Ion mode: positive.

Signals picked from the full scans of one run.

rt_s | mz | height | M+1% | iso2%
970 | 732.710 | 1.3e1 | - | -
970 | 484.482 | 1.1e1 | - | -
970 | 384.362 | 8.1e0 | - | -
970 | 310.318 | 3.2e1 | - | -
970 | 603.568 | 2.7e1 | - | -
970 | 678.678 | 2.5e1 | - | -
970 | 157.084 | 1.2e1 | - | -
970 | 557.468 | 8.1e0 | - | -
970 | 124.082 | 5.1e0 | - | -
971 | 581.582 | 3.9e1 | - | -
971 | 522.490 | 2.5e1 | - | -
971 | 666.683 | 2.2e1 | - | -
971 | 624.661 | 1.8e1 | - | -
971 | 533.492 | 1.3e1 | - | -
971 | 113.962 | 6.6e0 | - | -
971 | 606.599 | 4.5e1 | 59 | 77
971 | 604.582 | 4.2e1 | - | -
971 | 562.549 | 3.5e1 | - | -
971 | 567.575 | 2.5e1 | - | -
971 | 651.659 | 1.6e1 | - | -
971 | 705.717 | 1.4e1 | - | -
971 | 290.205 | 9.1e0 | - | -
972 | 637.631 | 2.0e1 | - | -
972 | 586.540 | 2.0e1 | - | -
972 | 570.451 | 1.2e1 | - | -
972 | 355.284 | 9.3e0 | - | -
972 | 742.699 | 8.1e0 | - | -
972 | 612.618 | 2.4e1 | - | -
972 | 100.014 | 1.3e1 | - | -
972 | 666.590 | 1.0e1 | - | -
973 | 568.572 | 3.5e1 | - | -
973 | 406.329 | 3.0e1 | - | -
973 | 688.657 | 2.1e1 | - | -
973 | 649.641 | 1.9e1 | - | -
973 | 691.679 | 1.8e1 | - | -
973 | 584.492 | 1.8e1 | - | -
973 | 555.442 | 7.1e0 | - | -
973 | 564.537 | 3.9e1 | - | -
973 | 532.474 | 1.9e1 | - | -
973 | 635.638 | 1.7e1 | - | -
973 | 625.638 | 1.4e1 | - | -
973 | 624.536 | 8.1e0 | - | -
974 | 606.591 | 4.3e1 | - | -
974 | 692.696 | 2.0e1 | - | -
974 | 570.592 | 2.0e1 | - | -
974 | 112.517 | 2.0e1 | - | -
974 | 496.489 | 1.5e1 | - | -
974 | 730.704 | 9.1e0 | - | -
974 | 613.527 | 9.1e0 | - | -
974 | 619.589 | 2.2e1 | - | -
974 | 547.491 | 1.3e1 | - | -
974 | 149.938 | 1.0e1 | - | -
975 | 650.654 | 3.1e1 | - | -
975 | 748.764 | 9.1e0 | - | -
975 | 648.650 | 3.3e1 | - | -
975 | 581.573 | 2.8e1 | - | -
975 | 524.520 | 2.7e1 | - | -
975 | 510.510 | 2.6e1 | - | -
975 | 186.982 | 2.2e1 | - | -
975 | 535.491 | 1.7e1 | - | -
975 | 145.953 | 1.3e1 | - | -
975 | 149.025 | 1.3e1 | - | -
976 | 633.150 | 4.5e1 | - | -
976 | 550.542 | 3.9e1 | - | -
976 | 628.571 | 2.4e1 | - | -
976 | 549.514 | 2.0e1 | - | -
976 | 562.532 | 3.5e1 | - | -
976 | 630.600 | 3.3e1 | - | -
976 | 610.629 | 3.2e1 | - | -
976 | 628.184 | 2.4e1 | - | -
976 | 666.690 | 2.4e1 | - | -
976 | 609.613 | 2.2e1 | - | -
977 | 526.533 | 2.3e1 | - | -
977 | 407.323 | 7.1e0 | - | -
977 | 588.543 | 3.6e1 | - | -
977 | 103.958 | 2.9e1 | - | -
978 | 552.543 | 3.9e1 | - | -
978 | 644.626 | 2.6e1 | - | -
978 | 649.647 | 2.3e1 | - | -
978 | 680.701 | 2.0e1 | - | -
978 | 170.097 | 1.8e1 | - | -
978 | 601.554 | 1.7e1 | - | -
978 | 657.604 | 1.4e1 | - | -
978 | 634.621 | 4.0e1 | - | -
978 | 604.587 | 3.6e1 | - | -
978 | 560.516 | 2.1e1 | - | -
978 | 586.524 | 1.5e1 | - | -
978 | 185.116 | 1.3e1 | - | -
979 | 568.586 | 4.3e1 | - | -
979 | 602.558 | 2.8e1 | - | -
979 | 674.652 | 2.3e1 | - | -
979 | 147.932 | 1.0e1 | - | -
979 | 490.448 | 8.1e0 | - | -
979 | 190.901 | 5.1e0 | - | -
979 | 136.025 | 1.9e1 | - | -
979 | 545.483 | 1.2e1 | - | -
979 | 124.078 | 5.1e0 | - | -
980 | 102.087 | 1.7e1 | - | -
980 | 149.936 | 1.7e1 | - | -
980 | 706.717 | 1.3e1 | - | -
